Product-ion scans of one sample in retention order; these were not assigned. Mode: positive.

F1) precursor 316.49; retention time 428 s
moz = [249.36, 316.54, 267.39, 231.33, 189.28, 281.42, 203.31, 316.52, 299.45, 221.34]
I = [1000, 662, 560, 431, 278, 236, 227, 209, 154, 150]

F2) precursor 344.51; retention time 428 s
moz = [344.56, 309.44, 249.36, 295.41, 327.47, 344.60, 277.38, 281.42, 326.59, 267.39]
I = [1000, 511, 477, 454, 420, 392, 391, 357, 328, 320]

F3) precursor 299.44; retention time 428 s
moz = [249.36, 231.33, 189.28, 173.54, 221.34, 267.39, 203.31, 207.31, 161.26, 179.28]
I = [1000, 550, 474, 446, 444, 416, 410, 317, 303, 274]

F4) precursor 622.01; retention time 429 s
moz = [89.15, 133.22, 117.17, 173.55, 173.54, 177.29, 587.79, 221.36, 87.13, 621.88]
I = [1000, 813, 464, 397, 308, 294, 253, 204, 201, 181]

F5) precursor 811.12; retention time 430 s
moz = [173.54, 811.14, 173.55, 794.12, 305.44, 392.38, 402.76, 130.22, 759.04, 271.37]
I = [1000, 277, 146, 131, 123, 109, 101, 100, 100, 98]

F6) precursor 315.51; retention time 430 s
moz = [315.51, 95.18, 143.16, 81.15, 189.35, 109.21, 119.20, 69.14, 97.20, 105.17]
I = [1000, 137, 119, 109, 109, 108, 100, 81, 73, 66]

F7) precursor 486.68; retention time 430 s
moz = [451.61, 451.64, 419.55, 437.58, 391.53, 433.61, 469.64, 433.58, 419.59, 373.50]
I = [1000, 832, 647, 636, 618, 572, 565, 528, 486, 427]

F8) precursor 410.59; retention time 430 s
moz = [393.54, 375.52, 410.59, 347.49, 361.49, 315.44, 333.46, 375.55, 393.58, 287.41]
I = [1000, 823, 659, 474, 472, 406, 376, 352, 326, 314]

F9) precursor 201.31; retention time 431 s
moz = [123.20, 151.23, 95.18, 105.17, 81.15, 79.13, 133.20, 183.28, 67.12, 169.25]
I = [1000, 782, 320, 240, 142, 96, 66, 59, 41, 29]

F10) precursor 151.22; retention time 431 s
moz = [123.20, 105.17, 95.18, 67.12, 151.23, 79.13, 81.15, 93.16, 133.20, 95.14]
I = [1000, 311, 224, 151, 120, 102, 69, 44, 43, 41]

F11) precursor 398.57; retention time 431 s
moz = [398.67, 363.50, 381.53, 280.52, 303.42, 349.47, 335.48, 331.45, 398.58, 321.45]
I = [1000, 545, 460, 391, 334, 293, 284, 231, 220, 213]

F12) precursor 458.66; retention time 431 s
moz = [423.58, 391.53, 441.61, 409.55, 363.50, 405.56, 345.48, 377.53, 395.56, 423.55]
I = [1000, 554, 531, 471, 456, 455, 382, 329, 329, 289]

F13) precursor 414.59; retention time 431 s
moz = [379.51, 397.54, 351.49, 365.48, 379.55, 414.68, 319.43, 347.46, 337.46, 361.52]
I = [1000, 858, 604, 593, 537, 514, 500, 473, 375, 337]

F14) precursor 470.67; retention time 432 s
moz = [435.60, 453.62, 375.52, 403.54, 435.63, 417.57, 421.57, 389.55, 407.57, 357.49]
I = [1000, 611, 518, 487, 485, 477, 470, 397, 375, 372]

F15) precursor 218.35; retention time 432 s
moz = [152.23, 124.21, 184.29, 123.20, 173.54, 151.23, 106.18, 96.18, 202.32, 131.22]
I = [1000, 597, 285, 236, 172, 155, 145, 127, 122, 80]

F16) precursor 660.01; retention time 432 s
moz = [660.01, 585.93, 173.55, 176.28, 586.94, 206.32, 659.91, 173.54, 529.70, 641.87]
I = [1000, 183, 106, 87, 62, 38, 23, 22, 19, 18]

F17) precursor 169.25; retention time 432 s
moz = [123.20, 95.18, 81.15, 169.25, 109.17, 151.22, 79.13, 169.27, 67.12, 105.17]
I = [1000, 712, 373, 348, 346, 290, 288, 256, 204, 183]

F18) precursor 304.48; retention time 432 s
moz = [304.53, 251.38, 304.59, 191.30, 176.27, 144.21, 111.19, 237.35, 116.19, 219.32]
I = [1000, 469, 397, 391, 344, 331, 323, 287, 257, 251]

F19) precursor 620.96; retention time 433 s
moz = [117.17, 620.96, 161.24, 133.22, 111.15, 173.54, 89.15, 603.85, 620.85, 118.17]
I = [1000, 384, 116, 58, 49, 43, 41, 39, 37, 31]

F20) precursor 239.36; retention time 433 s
moz = [107.16, 165.25, 167.24, 109.17, 239.32, 179.28, 193.31, 239.36, 161.26, 207.31]
I = [1000, 656, 576, 441, 235, 191, 110, 102, 94, 89]

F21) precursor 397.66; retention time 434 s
moz = [397.66, 279.52, 297.55, 381.53, 363.50, 379.64, 303.42, 335.48, 349.47, 317.45]
I = [1000, 519, 257, 190, 145, 120, 90, 83, 80, 77]

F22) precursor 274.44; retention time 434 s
moz = [165.25, 168.27, 200.33, 167.24, 274.49, 239.36, 109.17, 225.34, 207.31, 274.45]
I = [1000, 808, 577, 500, 402, 399, 351, 324, 287, 269]

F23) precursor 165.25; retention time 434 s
moz = [147.23, 165.25, 119.20, 165.29, 91.14, 81.15, 147.26, 105.17, 93.16, 81.11]
I = [1000, 900, 897, 827, 704, 633, 568, 534, 530, 503]

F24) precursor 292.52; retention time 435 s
moz = [292.52, 91.14, 200.36, 58.12, 292.49, 139.18, 233.35, 275.40, 187.30, 215.32]
I = [1000, 480, 277, 136, 128, 128, 60, 57, 51, 49]

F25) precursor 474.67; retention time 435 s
moz = [439.59, 407.54, 379.51, 425.57, 421.57, 439.63, 474.76, 407.57, 457.62, 361.49]
I = [1000, 672, 602, 588, 547, 509, 438, 402, 393, 370]

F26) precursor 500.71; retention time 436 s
moz = [465.64, 433.58, 465.67, 447.61, 451.61, 405.56, 483.66, 466.64, 437.61, 387.53]
I = [1000, 635, 547, 519, 464, 447, 439, 438, 436, 420]

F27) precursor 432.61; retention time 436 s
moz = [397.54, 432.67, 365.48, 383.51, 337.46, 432.63, 379.51, 319.43, 305.40, 432.70]
I = [1000, 914, 704, 638, 599, 546, 428, 399, 374, 367]

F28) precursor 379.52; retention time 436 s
moz = [379.53, 291.42, 351.50, 363.50, 259.36, 273.39, 379.55, 348.49, 345.48, 241.34]
I = [1000, 429, 217, 157, 136, 118, 112, 106, 102, 100]

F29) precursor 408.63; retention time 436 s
moz = [408.63, 345.49, 391.56, 373.53, 391.53, 408.57, 377.54, 408.61, 373.50, 359.47]
I = [1000, 203, 195, 175, 161, 157, 141, 132, 97, 91]

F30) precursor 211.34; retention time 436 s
moz = [211.34, 183.32, 147.26, 165.29, 107.19, 95.18, 105.17, 151.23, 111.19, 81.15]
I = [1000, 858, 537, 508, 387, 382, 382, 370, 351, 345]

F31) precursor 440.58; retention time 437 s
moz = [103.14, 113.14, 163.22, 243.29, 131.16, 405.56, 293.38, 423.58, 261.32, 391.53]
I = [1000, 573, 406, 228, 166, 130, 117, 114, 104, 82]

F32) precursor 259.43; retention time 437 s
moz = [147.26, 81.15, 165.29, 105.17, 119.20, 123.24, 121.22, 63.09, 67.12, 95.18]
I = [1000, 798, 546, 389, 306, 271, 258, 232, 224, 204]

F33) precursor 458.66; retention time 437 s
moz = [423.58, 458.73, 216.34, 244.40, 391.53, 441.61, 409.55, 363.50, 345.48, 405.56]
I = [1000, 826, 818, 778, 619, 479, 433, 402, 375, 372]

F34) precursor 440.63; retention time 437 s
moz = [103.14, 113.14, 163.22, 405.56, 423.59, 243.29, 391.53, 440.63, 131.16, 345.48]
I = [1000, 543, 347, 300, 257, 194, 192, 157, 152, 135]

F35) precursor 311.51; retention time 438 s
moz = [311.51, 109.21, 237.40, 95.18, 81.15, 107.19, 121.22, 233.35, 93.16, 141.21]
I = [1000, 122, 121, 92, 78, 62, 55, 53, 52, 49]

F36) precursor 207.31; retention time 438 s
moz = [179.28, 207.31, 175.21, 109.17, 193.24, 89.15, 85.04, 161.26, 147.23, 57.13]
I = [1000, 617, 543, 356, 266, 216, 210, 172, 121, 114]

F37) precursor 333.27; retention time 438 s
moz = [302.20, 333.54, 333.50, 221.20, 223.20, 333.46, 213.30, 333.56, 333.48, 303.20]
I = [1000, 206, 180, 179, 173, 166, 124, 116, 114, 101]

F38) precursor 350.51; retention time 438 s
moz = [318.45, 350.58, 258.37, 350.51, 350.62, 216.32, 333.50, 333.46, 290.43, 231.33]
I = [1000, 564, 537, 518, 425, 378, 352, 300, 269, 241]

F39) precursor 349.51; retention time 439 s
moz = [318.45, 258.37, 216.32, 349.51, 349.47, 349.60, 331.48, 215.32, 333.50, 349.56]
I = [1000, 401, 375, 274, 262, 242, 225, 219, 204, 191]

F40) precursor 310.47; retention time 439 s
moz = [293.43, 310.55, 310.47, 275.40, 233.35, 219.32, 233.31, 279.36, 251.38, 191.30]
I = [1000, 995, 828, 673, 536, 412, 395, 387, 387, 359]

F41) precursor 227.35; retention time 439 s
moz = [111.15, 149.24, 195.29, 121.22, 93.16, 121.18, 107.19, 177.27, 131.22, 79.13]
I = [1000, 819, 323, 222, 156, 141, 119, 115, 97, 96]

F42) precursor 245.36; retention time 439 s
moz = [111.15, 149.24, 195.29, 121.22, 125.18, 131.22, 135.18, 107.19, 177.27, 79.13]
I = [1000, 859, 501, 335, 269, 234, 210, 190, 180, 163]

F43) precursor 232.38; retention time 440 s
moz = [129.22, 155.26, 97.16, 215.34, 101.20, 69.14, 157.24, 113.21, 95.18, 197.31]
I = [1000, 511, 264, 258, 251, 178, 135, 99, 79, 49]

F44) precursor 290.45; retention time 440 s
moz = [223.32, 149.21, 181.27, 167.24, 209.29, 163.24, 290.48, 69.14, 191.26, 255.38]
I = [1000, 301, 259, 203, 200, 113, 96, 83, 83, 76]

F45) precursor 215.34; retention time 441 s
moz = [133.23, 215.34, 151.26, 109.21, 129.22, 91.14, 161.26, 197.31, 105.17, 67.12]
I = [1000, 703, 500, 366, 342, 303, 246, 215, 196, 191]

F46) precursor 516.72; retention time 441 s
moz = [481.65, 449.59, 467.62, 481.68, 421.57, 463.66, 463.62, 482.65, 403.54, 449.63]
I = [1000, 647, 585, 566, 562, 480, 463, 442, 439, 413]

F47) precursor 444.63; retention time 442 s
moz = [411.57, 379.51, 410.70, 351.49, 397.54, 393.54, 333.46, 319.43, 361.49, 429.60]
I = [1000, 718, 555, 548, 540, 534, 440, 381, 352, 341]

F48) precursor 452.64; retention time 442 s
moz = [435.60, 417.57, 452.64, 417.60, 435.63, 357.49, 389.55, 403.54, 375.52, 452.67]
I = [1000, 788, 646, 570, 511, 465, 448, 444, 413, 389]

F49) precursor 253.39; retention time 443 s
moz = [235.37, 253.39, 207.34, 217.34, 193.31, 193.28, 123.20, 189.31, 221.30, 151.22]
I = [1000, 493, 476, 385, 298, 298, 259, 213, 209, 205]

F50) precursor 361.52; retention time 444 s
moz = [361.61, 228.29, 361.52, 361.57, 361.49, 169.25, 173.54, 295.41, 327.47, 313.44]
I = [1000, 935, 851, 681, 536, 524, 496, 473, 452, 412]

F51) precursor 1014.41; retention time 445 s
moz = [173.55, 173.54, 920.91, 450.12, 293.65, 532.96, 483.66, 530.08, 735.50, 217.17]
I = [1000, 405, 114, 98, 98, 96, 92, 89, 89, 87]

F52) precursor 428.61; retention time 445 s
moz = [393.54, 411.57, 379.51, 333.46, 361.49, 351.49, 365.52, 347.49, 393.58, 375.52]
I = [1000, 733, 638, 562, 533, 377, 369, 368, 365, 343]

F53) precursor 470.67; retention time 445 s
moz = [435.60, 453.62, 403.54, 421.57, 375.52, 435.63, 417.57, 407.57, 417.60, 389.54]
I = [1000, 777, 642, 589, 546, 544, 461, 446, 445, 391]

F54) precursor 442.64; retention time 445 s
moz = [407.57, 425.60, 375.52, 393.54, 407.54, 347.49, 389.55, 425.57, 329.46, 393.51]
I = [1000, 609, 532, 437, 431, 410, 393, 363, 312, 310]

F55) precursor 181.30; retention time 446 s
moz = [121.22, 123.20, 119.20, 97.16, 105.17, 145.25, 163.27, 79.13, 93.16, 181.30]
I = [1000, 527, 442, 390, 377, 319, 316, 303, 298, 209]

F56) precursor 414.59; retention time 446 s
moz = [379.51, 397.54, 365.48, 379.55, 319.43, 351.49, 347.46, 337.46, 397.58, 414.67]
I = [1000, 922, 766, 663, 621, 559, 522, 488, 457, 446]

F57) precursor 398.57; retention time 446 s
moz = [363.50, 381.53, 349.47, 331.45, 303.42, 335.48, 321.45, 317.45, 398.58, 275.40]
I = [1000, 975, 701, 509, 508, 472, 442, 409, 398, 381]

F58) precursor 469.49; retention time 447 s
moz = [221.17, 81.11, 469.49, 141.19, 451.46, 139.17, 183.25, 140.18, 153.21, 91.11]
I = [1000, 810, 742, 648, 365, 202, 189, 150, 114, 111]

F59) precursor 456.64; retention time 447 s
moz = [421.57, 421.60, 407.54, 439.60, 361.49, 389.51, 403.57, 393.54, 439.63, 375.52]
I = [1000, 851, 758, 755, 586, 556, 514, 474, 459, 443]

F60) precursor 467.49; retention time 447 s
moz = [219.17, 467.49, 81.11, 141.19, 449.46, 139.17, 140.18, 467.62, 183.25, 153.21]
I = [1000, 680, 632, 573, 327, 221, 167, 143, 138, 130]

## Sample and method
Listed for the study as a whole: Synechococcus, environmental samples
Acquired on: Orbitrap ID-X
Extract: PPL solid-phase extraction
Method: Orbitrap ID-X, positive mode, MS2
Project: DOM Interlab-LCMS 2021 - lab13
